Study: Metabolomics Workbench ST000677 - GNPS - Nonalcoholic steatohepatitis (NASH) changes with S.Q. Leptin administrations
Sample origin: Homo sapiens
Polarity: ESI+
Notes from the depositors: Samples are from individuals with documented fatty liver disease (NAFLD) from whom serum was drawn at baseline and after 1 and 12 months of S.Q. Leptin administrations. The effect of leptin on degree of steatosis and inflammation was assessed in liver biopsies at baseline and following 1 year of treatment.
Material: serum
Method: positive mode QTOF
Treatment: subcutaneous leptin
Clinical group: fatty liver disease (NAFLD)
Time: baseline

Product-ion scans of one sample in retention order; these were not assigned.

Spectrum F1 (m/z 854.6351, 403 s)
184.0723 / 11; 767.5983 / 4; 769.5725 / 3; 796.5862 / 78; 854.6236 / 100

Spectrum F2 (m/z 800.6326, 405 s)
184.0729 / 44; 185.0772 / 6; 742.5750 / 100; 768.6016 / 3

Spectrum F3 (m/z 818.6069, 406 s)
184.0735 / 19; 760.5883 / 27; 818.6085 / 100

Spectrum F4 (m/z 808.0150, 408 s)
184.0725 / 100; 185.0776 / 5; 760.5853 / 3; 782.5783 / 5

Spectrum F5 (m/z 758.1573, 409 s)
184.0728 / 100; 185.0754 / 3

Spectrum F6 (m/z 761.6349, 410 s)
86.0972 / 4; 124.9993 / 10; 184.0720 / 100; 184.8565 / 6; 184.9607 / 6; 185.0743 / 40; 496.3396 / 3; 497.3441 / 6; 578.5204 / 4; 759.1635 / 25

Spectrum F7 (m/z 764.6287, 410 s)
184.0729 / 69; 185.0759 / 35; 186.0773 / 34; 187.0800 / 9; 579.5356 / 100; 761.5909 / 4; 762.1655 / 5

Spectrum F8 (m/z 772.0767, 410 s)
184.0731 / 100; 185.0760 / 10; 577.5203 / 4; 599.5029 / 8; 600.5057 / 6; 723.5008 / 13; 724.4970 / 10; 760.5879 / 91; 761.5896 / 79; 762.5988 / 3; 772.0777 / 21

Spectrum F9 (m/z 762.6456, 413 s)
124.9992 / 5; 184.0724 / 100; 185.0752 / 55; 186.0769 / 28; 760.1597 / 13

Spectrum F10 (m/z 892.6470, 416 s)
184.0728 / 10; 810.5928 / 4; 834.6032 / 100

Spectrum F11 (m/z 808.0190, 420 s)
146.9825 / 4; 184.0727 / 44; 185.0746 / 4; 603.5228 / 5; 603.5484 / 4; 625.5170 / 41; 749.5111 / 63; 786.5957 / 100; 787.6016 / 98; 788.6119 / 25

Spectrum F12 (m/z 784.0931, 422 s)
184.0729 / 100; 185.0770 / 5

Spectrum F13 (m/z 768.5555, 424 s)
184.0730 / 5; 341.3060 / 10; 627.5363 / 100; 768.5622 / 75

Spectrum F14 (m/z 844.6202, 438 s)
184.0720 / 14; 784.5882 / 3; 785.5392 / 6; 786.6019 / 90; 844.6241 / 100

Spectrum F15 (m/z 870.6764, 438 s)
184.0730 / 11; 812.6181 / 100

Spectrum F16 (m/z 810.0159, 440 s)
184.0724 / 100; 185.0762 / 3; 581.5445 / 3; 626.5222 / 4; 626.5787 / 12; 651.5561 / 3; 726.5110 / 4; 750.5577 / 12; 750.5826 / 8; 784.5823 / 23; 785.5804 / 13; 785.6179 / 5

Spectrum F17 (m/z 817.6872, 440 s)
184.0725 / 24; 465.3497 / 4; 634.5282 / 1; 758.5219 / 6; 758.5770 / 1; 759.5807 / 4; 759.6327 / 23; 799.6647 / 1; 817.6797 / 100

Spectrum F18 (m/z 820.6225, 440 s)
184.0730 / 18; 762.6025 / 29; 820.6240 / 100

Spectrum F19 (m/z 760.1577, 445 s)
184.0731 / 100; 185.0756 / 4

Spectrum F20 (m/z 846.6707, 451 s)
184.0733 / 12; 788.6196 / 100

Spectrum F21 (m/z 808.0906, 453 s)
184.0724 / 38; 185.0776 / 6; 504.3430 / 8; 505.3513 / 4; 506.3554 / 8; 507.3626 / 4; 610.5967 / 4; 624.5693 / 72; 625.5229 / 9; 625.5695 / 4; 628.6022 / 17; 748.5604 / 100; 749.5056 / 8; 749.5574 / 13; 782.5732 / 4; 788.6345 / 4; 790.6604 / 40; 808.0951 / 95

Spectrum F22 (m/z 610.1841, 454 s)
221.0844 / 6; 266.9980 / 6; 281.0507 / 8; 311.2586 / 27; 313.2727 / 9; 337.2728 / 8; 339.2902 / 34; 355.0713 / 38; 400.9835 / 4; 415.0330 / 3; 575.5018 / 63; 593.5131 / 7; 610.1844 / 100

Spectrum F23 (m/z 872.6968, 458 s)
184.0729 / 13; 813.5737 / 3; 814.6342 / 100

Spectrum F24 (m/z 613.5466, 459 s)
313.2718 / 11; 314.2788 / 16; 315.2835 / 18; 316.2653 / 3; 316.2849 / 5; 335.1218 / 3; 337.2721 / 6; 338.2797 / 11; 339.2816 / 13; 340.2845 / 11; 341.2929 / 3; 576.4943 / 4; 576.5287 / 3; 577.5176 / 6; 578.5162 / 100; 596.5276 / 5; 613.5516 / 62

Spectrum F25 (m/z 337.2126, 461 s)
59.0619 / 100; 81.0696 / 3; 95.0858 / 5; 263.2388 / 4; 337.2100 / 28

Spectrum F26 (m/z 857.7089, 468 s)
184.0719 / 13; 799.6672 / 100; 857.7067 / 33

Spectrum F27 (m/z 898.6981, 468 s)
86.0972 / 11; 184.0723 / 14; 198.0887 / 9; 813.6730 / 4; 813.7020 / 5; 827.6768 / 9; 827.7051 / 11; 838.6345 / 4; 840.6465 / 100; 895.8915 / 5

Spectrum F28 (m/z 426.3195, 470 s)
86.1013 / 2; 88.1164 / 2; 162.9402 / 1; 162.9466 / 8; 222.0250 / 4; 230.2491 / 2; 264.2657 / 14; 417.3122 / 20; 417.3326 / 4; 426.3182 / 100

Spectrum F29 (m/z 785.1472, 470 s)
184.0734 / 100; 760.5774 / 24; 760.6241 / 5; 783.6332 / 5

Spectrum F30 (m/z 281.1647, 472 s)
121.0278 / 4; 122.0307 / 4; 149.0220 / 55; 150.0257 / 78; 151.0275 / 100; 205.0855 / 4; 206.0900 / 6; 207.0912 / 18; 281.1658 / 26

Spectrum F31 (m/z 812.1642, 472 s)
184.0731 / 100; 626.5836 / 13; 627.6049 / 16; 628.5859 / 25; 652.6013 / 12; 653.6033 / 9; 750.5754 / 20; 751.5792 / 17; 752.5535 / 15; 752.5908 / 46; 776.5927 / 25; 777.6075 / 20; 787.6713 / 75; 788.6770 / 59; 793.6636 / 10; 809.6544 / 87; 810.6616 / 80; 812.1683 / 49

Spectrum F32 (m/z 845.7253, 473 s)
184.0725 / 14; 787.6720 / 100; 845.7197 / 23

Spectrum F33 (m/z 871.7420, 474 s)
184.0730 / 13; 813.6882 / 100; 871.7386 / 23

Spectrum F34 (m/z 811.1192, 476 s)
184.0729 / 14; 264.2679 / 26; 612.6089 / 12; 626.5797 / 6; 627.5864 / 46; 630.6195 / 41; 631.6235 / 7; 648.6295 / 6; 750.5881 / 6; 751.5752 / 79; 752.5815 / 6; 792.6685 / 100; 793.6729 / 20

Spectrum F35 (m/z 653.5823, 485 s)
59.0621 / 100; 60.0597 / 3; 286.2772 / 10; 337.2752 / 18; 339.2812 / 16; 340.2946 / 11; 356.2848 / 28; 356.3353 / 15; 576.5043 / 12; 603.5505 / 53; 604.5426 / 7; 617.5736 / 15; 618.5473 / 25; 618.5718 / 11; 635.6233 / 7; 635.6482 / 7; 636.6271 / 18

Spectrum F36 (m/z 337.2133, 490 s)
59.0623 / 100; 279.0887 / 5; 337.2126 / 58

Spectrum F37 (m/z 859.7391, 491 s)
184.0726 / 12; 801.6865 / 100; 859.7376 / 31

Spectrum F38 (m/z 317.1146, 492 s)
89.1167 / 2; 98.9744 / 1; 102.0898 / 2; 132.0594 / 1; 258.2626 / 4; 317.1151 / 100

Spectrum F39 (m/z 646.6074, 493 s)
252.2664 / 3; 262.2510 / 11; 264.2682 / 21; 598.6004 / 4; 610.5862 / 11; 628.6003 / 100; 646.6149 / 55

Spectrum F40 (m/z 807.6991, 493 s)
184.0715 / 43; 185.0744 / 5; 308.2911 / 6; 385.2803 / 5; 594.6277 / 4; 602.5339 / 4; 623.4882 / 5; 624.4970 / 21; 624.5268 / 5; 624.5660 / 31; 624.6276 / 45; 748.5449 / 46; 748.5933 / 30; 748.6265 / 100; 790.5445 / 4; 805.0963 / 10

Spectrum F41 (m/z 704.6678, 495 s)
59.0627 / 5; 184.0736 / 22; 185.0765 / 3; 262.2590 / 1; 311.2633 / 1; 407.3185 / 8; 599.4736 / 1; 599.5192 / 3; 628.6157 / 1; 646.6132 / 2; 669.4836 / 1; 669.5311 / 1; 686.6801 / 1; 687.5421 / 2; 687.5807 / 2; 702.2942 / 1; 702.4285 / 3; 704.6650 / 100

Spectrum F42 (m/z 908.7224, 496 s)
184.0731 / 5; 630.5786 / 26; 764.5991 / 5; 823.6711 / 34; 850.6658 / 100

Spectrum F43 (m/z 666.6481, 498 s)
59.0624 / 4; 264.2696 / 1; 282.2806 / 1; 300.2866 / 1; 311.2955 / 6; 318.3006 / 1; 337.2723 / 6; 367.3140 / 1; 369.3413 / 6; 590.5751 / 1; 630.6098 / 1; 631.5627 / 16; 631.6503 / 1; 648.6266 / 12; 649.5269 / 1; 649.5699 / 1; 649.6034 / 1; 666.6447 / 100

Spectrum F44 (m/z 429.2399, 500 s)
59.0608 / 2; 88.1145 / 3; 137.0981 / 2; 163.1093 / 3; 165.0899 / 23; 175.1148 / 2; 177.0925 / 2; 189.1232 / 1; 191.1048 / 2; 205.1264 / 2; 219.1324 / 2; 275.1904 / 2; 341.0238 / 2; 371.3271 / 1; 383.3345 / 5; 401.3378 / 3; 420.3134 / 2; 429.2405 / 100

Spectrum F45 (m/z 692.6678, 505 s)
59.0632 / 7; 280.2643 / 1; 301.1422 / 18; 302.1432 / 10; 413.2677 / 43; 414.2688 / 38; 454.4196 / 1; 616.6006 / 2; 657.5833 / 3; 674.6644 / 8; 675.5880 / 2; 675.6723 / 4; 690.4641 / 2; 692.6716 / 100

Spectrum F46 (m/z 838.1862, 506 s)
654.6163 / 62; 655.6158 / 14; 778.6093 / 100; 779.6138 / 29; 838.1864 / 18

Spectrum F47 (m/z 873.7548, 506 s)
184.0728 / 13; 815.7020 / 100; 873.7557 / 22

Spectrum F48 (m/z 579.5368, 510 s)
301.1412 / 100; 579.5351 / 42

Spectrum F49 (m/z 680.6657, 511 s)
59.0623 / 12; 383.3158 / 2; 407.3161 / 2; 439.2043 / 1; 495.2663 / 5; 551.3305 / 6; 575.5075 / 2; 604.6050 / 3; 607.3925 / 9; 663.4547 / 37; 680.6686 / 100

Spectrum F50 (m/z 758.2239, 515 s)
147.0637 / 1; 184.0724 / 8; 207.0298 / 1; 221.0839 / 2; 281.0500 / 12; 326.9612 / 1; 326.9805 / 1; 341.0186 / 6; 355.0733 / 5; 400.9946 / 1; 415.0392 / 4; 429.0918 / 6; 503.1064 / 10; 758.2253 / 100

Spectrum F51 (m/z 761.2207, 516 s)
184.0739 / 10; 207.0319 / 1; 281.0497 / 3; 282.0494 / 3; 283.0547 / 2; 284.0519 / 1; 341.0109 / 2; 355.0766 / 2; 356.0676 / 2; 357.0707 / 1; 417.0300 / 2; 430.0970 / 3; 431.0882 / 4; 432.0938 / 2; 504.1043 / 4; 505.1050 / 3; 506.1154 / 4; 761.2181 / 100

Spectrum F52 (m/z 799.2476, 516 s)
59.0600 / 4; 59.0686 / 2; 149.0228 / 3; 184.0726 / 12; 279.1701 / 1; 391.2816 / 3; 391.3005 / 3; 392.2926 / 10; 739.5486 / 3; 760.5746 / 3; 780.5571 / 4; 781.5472 / 4; 782.5438 / 3; 782.5787 / 4; 799.2464 / 100

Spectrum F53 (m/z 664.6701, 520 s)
59.0624 / 7; 279.2896 / 5; 383.1381 / 3; 384.1465 / 3; 439.2033 / 6; 440.2032 / 7; 495.2626 / 17; 496.2710 / 35; 551.3385 / 5; 552.3345 / 37; 607.3997 / 5; 608.3941 / 52; 629.5380 / 17; 646.6227 / 13; 646.6499 / 27; 647.5563 / 13; 647.6791 / 10; 664.6717 / 100

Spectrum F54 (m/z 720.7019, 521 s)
59.0630 / 3; 184.0758 / 4; 579.5407 / 42; 644.6365 / 3; 720.6948 / 100

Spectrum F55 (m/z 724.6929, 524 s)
59.0621 / 6; 88.1119 / 100; 89.1153 / 14; 282.2767 / 5; 369.3542 / 30; 370.3543 / 13; 371.3575 / 10; 608.4028 / 12; 618.6316 / 13; 619.6226 / 61; 636.6211 / 6; 636.6404 / 7; 637.6311 / 25; 637.6599 / 7; 664.4613 / 46; 680.5897 / 6; 689.5468 / 5; 722.3865 / 6

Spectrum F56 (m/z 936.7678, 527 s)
301.1399 / 3; 658.6105 / 100; 851.6971 / 14; 878.7026 / 41; 901.7330 / 10

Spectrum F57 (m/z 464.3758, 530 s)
74.0978 / 89; 88.1128 / 4; 149.0279 / 3; 341.0086 / 5; 343.0250 / 3; 413.7997 / 3; 431.0741 / 20; 434.3336 / 7; 447.1184 / 12; 447.4041 / 7; 464.3734 / 100

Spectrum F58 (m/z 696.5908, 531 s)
59.0623 / 16; 293.2100 / 13; 311.2204 / 15; 369.3517 / 100; 581.5438 / 41; 679.5529 / 15; 679.5814 / 6

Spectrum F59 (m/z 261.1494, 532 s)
88.1130 / 12; 98.9743 / 100; 99.9781 / 60; 140.0046 / 47; 158.9940 / 38; 159.0341 / 38; 159.9898 / 25; 160.0380 / 50; 201.0146 / 9

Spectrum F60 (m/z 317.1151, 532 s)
59.0633 / 1; 88.1153 / 3; 98.9688 / 2; 128.9564 / 2; 196.9601 / 1; 256.9635 / 19; 317.1189 / 100
